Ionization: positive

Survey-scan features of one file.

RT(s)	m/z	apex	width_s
91	149.023	1.8e6	24
91	87.510	1.4e6	13
91	860.613	1.3e6	17
91	89.842	1.1e6	18
91	800.614	1.1e6	23
91	90.066	1.1e6	26
91	750.539	1.0e6	24
91	820.620	9.4e5	24
91	87.623	9.4e5	9
91	794.567	9.3e5	24
91	804.552	8.2e5	20
91	822.635	8.2e5	24
91	87.175	7.2e5	6
91	822.598	6.2e5	13
91	89.953	5.9e5	9
91	90.177	5.7e5	9
92	760.583	6.5e7	35
92	732.553	3.4e7	27
92	758.567	2.5e7	23
92	782.568	1.6e7	21
92	746.605	7.6e6	36
92	718.573	6.7e6	30
92	768.588	6.2e6	20
92	730.537	4.6e6	24
92	706.537	4.0e6	29
92	814.630	3.9e6	36
92	84.508	3.5e6	26
92	772.583	3.4e6	18
92	756.552	3.0e6	20
92	744.589	3.0e6	32
92	780.552	2.7e6	20
92	704.522	2.6e6	23
92	838.628	2.4e6	23
92	384.772	2.3e6	18
92	774.635	2.1e6	51
92	858.597	1.8e6	18
92	184.073	1.6e6	38
92	84.620	1.6e6	26
92	792.588	1.6e6	18
92	716.558	1.6e6	26
92	84.284	1.4e6	21
92	718.537	1.2e6	27
92	90.065	1.1e6	12
92	81.505	8.4e5	7
92	86.951	8.3e5	18
92	754.535	8.3e5	24
92	862.626	7.9e5	39
92	449.337	7.8e5	7
92	798.597	7.7e5	23
92	692.557	7.5e5	35
92	84.396	5.8e5	15
94	256.850	1.1e6	18
94	678.505	6.1e5	24
97	393.285	1.6e7	23
97	376.259	5.5e6	21
97	701.556	1.5e6	32
97	776.581	6.6e5	21
98	703.573	9.3e6	41
98	243.183	3.8e6	17
98	434.312	3.0e6	24
98	352.160	7.6e5	18
98	81.505	7.4e5	21
98	87.623	7.3e5	9
98	675.542	6.2e5	36
103	243.684	1.0e6	18
103	522.356	7.5e5	36
104	524.371	1.8e6	32
107	87.623	5.9e5	29
109	496.340	1.0e6	36
119	813.681	9.4e5	56
127	160.043	1.8e6	39
129	244.191	1.3e6	32
130	335.106	2.7e6	38
130	176.071	8.0e5	39
133	226.180	1.6e6	33
136	500.142	6.6e5	30
138	157.135	1.1e6	33
139	423.129	8.3e5	23
141	424.125	3.3e6	24
141	440.120	2.8e6	23
141	439.124	7.6e5	23
142	601.237	7.9e5	45
142	429.080	6.3e5	36
150	199.071	9.9e5	30
150	302.098	5.6e5	33
151	195.123	2.1e6	35
151	501.161	1.0e6	44
154	502.157	4.6e6	45
154	452.120	7.9e5	62
156	169.134	6.0e5	31
157	127.050	1.4e6	31
157	507.113	1.0e6	52
157	151.097	8.0e5	33
162	470.131	1.3e7	127
162	521.084	9.7e6	27
162	469.134	3.1e6	66
162	171.076	2.7e6	31
162	519.184	1.2e6	38
165	468.115	6.5e5	68
169	157.061	9.5e5	25
169	155.082	6.4e5	31
172	170.045	6.9e6	37
172	188.055	4.0e6	36
172	134.081	1.2e6	27
174	410.109	4.1e6	33
174	441.139	1.4e6	30
174	206.066	1.3e6	30
174	409.113	1.0e6	34
174	123.055	1.0e6	22
174	228.048	5.6e5	39
175	442.136	5.9e6	30
175	447.091	9.3e5	28
175	90.055	7.5e5	21
180	192.087	3.7e6	21
180	304.299	9.5e5	42
181	144.982	9.4e6	37
181	233.915	4.8e6	18
181	237.911	8.8e5	21
181	83.060	6.6e5	178
184	475.086	1.9e6	85
187	187.071	1.9e6	34
189	272.060	1.4e6	30
189	381.131	1.3e6	10
189	429.102	8.8e5	9
189	346.093	8.0e5	12
190	326.125	2.8e7	12
190	325.128	6.9e6	12
190	309.098	3.6e6	12
190	288.119	2.3e6	28
190	430.098	1.6e6	10
190	331.080	9.5e5	12
190	484.163	8.5e5	9
190	277.072	5.8e5	10
192	289.091	2.0e6	27
192	127.039	1.2e6	25
192	308.102	9.2e5	12
192	367.151	8.0e5	10
193	343.130	8.8e5	21
193	201.087	8.2e5	42
195	169.061	1.1e6	28
195	167.082	6.6e5	30
196	354.120	6.3e6	21
196	319.083	5.9e5	21
198	185.092	1.2e7	33
198	353.123	1.5e6	21
198	205.082	6.6e5	48
201	170.081	3.4e6	22
202	113.071	9.5e6	21
202	398.109	6.9e5	28
204	127.087	3.5e6	16
207	232.154	1.5e6	28
220	338.125	6.6e5	22
225	252.107	6.5e5	27
232	180.087	6.5e7	43
232	157.097	1.7e7	22
232	162.076	9.4e5	45
239	488.142	1.1e7	49
239	456.115	6.7e6	51
239	438.104	2.7e6	58
239	455.119	1.6e6	49
239	130.050	8.0e5	25
241	143.082	1.5e7	22
241	493.097	1.4e6	55
241	437.108	6.9e5	58
242	144.982	3.0e6	77
244	457.119	1.1e6	51
244	335.106	1.0e6	77
245	487.145	2.6e6	49
247	217.082	3.9e6	27
247	199.071	1.2e6	31
247	490.146	5.6e5	46
251	382.114	6.9e6	40
251	442.136	1.6e6	37
251	387.070	7.0e5	49
251	173.092	5.7e5	25
253	381.118	1.6e6	42
253	257.076	6.7e5	49
253	397.113	6.7e5	35
253	425.108	5.9e5	19
254	398.109	2.5e6	31
254	426.104	2.0e6	22
254	471.098	8.0e5	33
256	117.085	4.0e6	21
259	166.086	1.4e7	6
259	289.055	6.9e6	36
259	470.095	5.4e6	33
259	469.098	1.4e6	33
260	240.071	1.6e6	31
263	220.118	5.5e6	49
263	758.567	2.4e6	44
263	811.603	1.1e6	50
265	782.568	1.2e6	46
265	762.590	1.2e6	47
265	628.173	9.5e5	22
265	814.630	6.8e5	49
265	511.121	6.5e5	28
266	733.556	1.8e6	44
266	808.584	1.7e6	43
266	784.583	1.3e6	44
266	201.087	1.2e6	47
